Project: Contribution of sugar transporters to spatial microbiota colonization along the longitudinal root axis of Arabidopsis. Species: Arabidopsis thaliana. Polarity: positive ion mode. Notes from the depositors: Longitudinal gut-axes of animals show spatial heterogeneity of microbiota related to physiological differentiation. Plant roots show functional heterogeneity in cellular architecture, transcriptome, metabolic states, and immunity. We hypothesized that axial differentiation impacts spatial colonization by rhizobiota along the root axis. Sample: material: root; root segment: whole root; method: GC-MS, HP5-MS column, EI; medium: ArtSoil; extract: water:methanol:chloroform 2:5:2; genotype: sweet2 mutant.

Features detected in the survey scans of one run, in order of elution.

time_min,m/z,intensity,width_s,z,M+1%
19.96,359.1,7.2e3,2,-,-
19.96,228.1,7.1e3,2,-,-
19.96,167.0,6.0e3,2,-,-
19.96,85.0,5.9e3,2,-,-
19.96,99.0,5.9e3,2,-,-
19.96,465.2,5.0e3,2,-,-
19.96,88.0,3.9e3,2,-,-
19.96,235.1,3.8e3,2,1,25
19.96,310.2,3.7e3,2,-,-
19.96,114.0,3.6e3,2,-,-
19.96,182.1,3.6e3,2,-,-
19.96,375.1,3.5e3,2,1,36
19.96,61.0,3.2e3,2,-,-
19.96,287.1,2.9e3,2,-,-
19.96,125.0,2.8e3,2,-,-
19.96,280.1,2.6e3,2,-,-
19.96,466.2,2.6e3,2,-,-
19.96,344.1,2.4e3,2,-,-
19.96,421.2,2.3e3,2,-,-
19.96,381.1,2.2e3,2,-,-
19.96,162.0,2.0e3,2,-,-
19.96,255.1,1.3e4,2,-,-
19.96,318.2,1.3e4,2,-,-
19.96,242.1,1.1e4,2,-,-
19.96,153.1,1.1e4,2,-,-
19.96,304.1,1.0e4,2,-,-
19.96,267.0,1.0e4,2,1,27
19.96,187.1,8.4e3,2,-,-
19.96,335.1,8.4e3,2,1,27
19.96,373.2,7.4e3,2,-,-
19.96,279.1,7.3e3,2,-,-
19.96,263.1,7.2e3,2,1,30
19.96,185.0,7.0e3,2,-,-
19.96,467.2,6.6e3,2,1,39
19.96,327.0,6.4e3,2,-,-
19.96,256.1,6.0e3,2,-,-
19.96,87.0,5.7e3,2,-,-
19.96,377.1,5.7e3,2,-,-
19.96,83.0,5.7e3,2,-,-
19.96,154.1,5.0e3,2,-,-
19.96,325.0,4.6e3,2,-,-
19.96,278.1,4.5e3,2,-,-
19.96,290.1,4.5e3,2,-,-
19.96,269.0,4.0e3,2,-,-
19.96,481.3,3.5e3,2,1,47
19.96,399.0,3.4e3,2,-,-
19.96,378.1,3.4e3,2,-,-
19.96,416.0,3.4e3,2,-,-
19.96,379.1,3.1e3,2,-,-
19.96,393.1,3.0e3,2,1,42
19.96,417.1,2.9e3,2,1,40
19.96,449.2,2.6e3,2,-,-
19.96,195.0,2.5e3,2,-,-
19.96,160.0,2.4e3,2,-,-
19.96,489.1,2.4e3,2,1,45
19.96,413.0,1.9e3,2,-,-
19.96,311.0,1.8e3,2,-,-
19.96,225.0,1.8e3,2,-,-
19.96,186.0,1.7e3,2,-,-
19.96,68.0,1.6e3,2,-,-
19.96,391.1,1.6e3,2,-,-
19.97,503.1,1.3e4,2,1,52
19.97,369.1,1.1e4,2,1,36
19.97,464.3,9.4e3,2,-,-
19.97,401.0,7.6e3,2,1,35
19.97,415.0,7.4e3,2,-,-
19.97,433.2,6.3e3,2,1,35
19.97,343.1,5.9e3,2,-,-
19.97,111.0,5.9e3,2,-,-
19.97,505.1,5.1e3,2,1,37
19.97,266.1,3.7e3,2,-,-
19.97,140.0,3.0e3,2,-,-
19.97,339.0,3.0e3,2,-,-
19.97,405.1,2.7e3,2,-,-
19.97,329.0,2.6e3,2,-,-
19.97,328.0,2.5e3,2,-,-
19.97,213.0,2.5e3,2,-,-
19.97,315.0,2.2e3,3,-,-
19.97,288.1,2.2e3,2,-,-
19.97,285.1,2.2e3,2,1,29
19.97,400.0,1.8e3,2,-,-
19.97,301.1,1.8e3,2,-,-
19.97,325.9,1.8e3,2,-,-
19.97,250.9,1.6e3,2,-,-
19.97,289.1,1.2e4,2,-,-
19.97,461.0,2.6e3,2,1,36
19.98,197.0,8.9e3,2,1,19
19.98,270.0,3.8e3,1,-,-
20.00,284.1,4.1e3,2,-,-
20.01,98.0,2.8e3,2,-,-
20.02,201.1,7.6e3,2,-,-
20.02,313.2,5.4e3,2,1,29
20.02,329.3,4.9e3,2,1,33
20.02,111.0,4.2e3,2,-,-
20.02,83.1,3.8e3,2,-,-
20.02,95.0,2.5e3,2,-,-
20.02,112.0,2.2e3,2,-,-
20.02,172.0,1.7e3,1,-,-
20.02,469.4,1.6e3,1,-,-
20.02,213.1,3.8e3,2,-,-
